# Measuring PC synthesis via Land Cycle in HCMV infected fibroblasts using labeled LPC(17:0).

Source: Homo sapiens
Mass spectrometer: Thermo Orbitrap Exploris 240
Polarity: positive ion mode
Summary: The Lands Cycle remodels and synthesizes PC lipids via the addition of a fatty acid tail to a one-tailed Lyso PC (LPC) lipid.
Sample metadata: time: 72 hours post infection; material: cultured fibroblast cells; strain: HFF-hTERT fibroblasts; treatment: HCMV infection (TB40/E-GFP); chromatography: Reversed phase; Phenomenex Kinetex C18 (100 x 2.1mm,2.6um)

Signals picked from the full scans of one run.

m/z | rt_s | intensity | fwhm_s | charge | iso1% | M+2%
575.5032 | 378 | 6.9e5 | 6 | 1 | 41 | 7
857.5137 | 378 | 6.7e5 | 6 | 1 | 51 | -
852.5584 | 378 | 5.5e5 | 7 | 1 | 56 | 14
835.5323 | 378 | 3.0e5 | 7 | 1 | 48 | -
879.4955 | 378 | 2.4e5 | 6 | 1 | 50 | -
736.5484 | 378 | 1.0e5 | 16 | 1 | 46 | -
687.5431 | 378 | 7.5e4 | 8 | 1 | 44 | -
947.4834 | 378 | 6.1e4 | 3 | - | - | -
581.4540 | 378 | 6.1e4 | 5 | - | - | -
425.3392 | 378 | 6.0e4 | 3 | - | - | -
670.2415 | 378 | 5.2e4 | 3 | - | - | -
900.5582 | 378 | 4.9e5 | 4 | 1 | 43 | -
905.5144 | 378 | 4.0e5 | 4 | 1 | 44 | 16
623.5030 | 378 | 1.9e5 | 4 | 1 | 55 | -
883.5335 | 378 | 1.2e5 | 2 | - | - | -
927.4955 | 378 | 1.2e5 | 5 | 1 | 58 | -
799.6399 | 379 | 1.3e5 | 4 | - | - | -
1229.7728 | 379 | 1.2e5 | 5 | - | - | -
864.5737 | 379 | 1.2e5 | 5 | 1 | 49 | -
1252.7580 | 379 | 1.1e5 | 3 | - | - | -
869.5291 | 379 | 1.1e5 | 6 | 1 | 46 | -
859.5323 | 380 | 6.1e5 | 4 | 1 | 37 | -
903.4954 | 380 | 3.5e5 | 5 | 1 | 49 | -
804.6107 | 380 | 2.9e5 | 9 | 1 | 44 | -
1104.6176 | 380 | 1.2e5 | 3 | 1 | 65 | -
971.4833 | 380 | 8.8e4 | 4 | 1 | 47 | -
694.5223 | 380 | 8.4e4 | 3 | - | - | -
960.6522 | 380 | 7.2e4 | 3 | - | - | -
722.5689 | 380 | 5.1e4 | 9 | - | - | -
771.5138 | 381 | 3.8e5 | 5 | 1 | 39 | -
503.4135 | 381 | 3.1e5 | 15 | - | - | -
1090.6660 | 381 | 2.8e5 | 3 | 1 | 54 | -
341.2685 | 381 | 2.4e5 | 15 | - | - | -
1072.6558 | 381 | 1.8e5 | 3 | 1 | 55 | -
1006.6650 | 381 | 1.7e5 | 4 | 1 | 72 | -
793.4957 | 381 | 1.4e5 | 4 | 1 | 46 | -
1114.6471 | 381 | 1.1e5 | 4 | - | - | -
1062.6328 | 381 | 1.1e5 | 3 | - | - | -
1068.6842 | 381 | 6.9e4 | 3 | - | - | -
1042.7062 | 381 | 5.1e4 | 3 | - | - | -
